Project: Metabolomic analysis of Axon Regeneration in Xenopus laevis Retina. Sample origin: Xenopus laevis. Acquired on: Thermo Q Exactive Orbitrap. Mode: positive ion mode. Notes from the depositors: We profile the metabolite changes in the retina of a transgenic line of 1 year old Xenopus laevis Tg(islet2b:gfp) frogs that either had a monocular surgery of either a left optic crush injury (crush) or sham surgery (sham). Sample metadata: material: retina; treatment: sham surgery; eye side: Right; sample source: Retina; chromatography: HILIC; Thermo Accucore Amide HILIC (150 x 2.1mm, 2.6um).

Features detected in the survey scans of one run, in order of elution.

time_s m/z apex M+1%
126 374.3406 2.0e5 -
126 270.3147 2.0e5 -
126 495.0889 2.0e5 -
126 91.0544 1.9e5 -
126 550.6267 1.9e5 -
126 497.2340 1.9e5 -
126 90.0917 1.8e5 -
126 796.5388 1.8e5 -
126 340.3927 1.8e5 -
126 277.1039 1.8e5 -
126 648.4658 1.8e5 -
126 195.1487 1.7e5 -
126 434.2654 1.7e5 -
126 729.4156 1.7e5 -
126 101.1075 1.6e5 -
126 283.1742 1.6e5 -
126 615.3249 1.6e5 22
126 482.4036 1.6e5 -
126 512.4139 1.6e5 -
126 600.4661 1.6e5 -
126 132.0029 1.6e5 -
126 428.3357 1.6e5 -
126 121.9743 1.6e5 -
126 789.4072 1.5e5 -
126 608.3826 1.5e5 -
137 167.1538 1.2e6 9
137 282.3147 8.1e5 19
137 217.1041 7.6e5 8
137 273.1663 6.3e5 13
137 118.0862 5.7e5 -
137 261.1300 5.2e5 9
137 132.1017 4.6e5 -
137 203.1749 4.5e5 -
137 118.1226 4.4e5 -
137 337.1452 4.2e5 23
137 116.1070 3.3e5 -
137 155.1441 3.0e5 -
137 132.0030 2.5e5 -
137 215.1249 2.4e5 -
137 119.1178 2.2e5 -
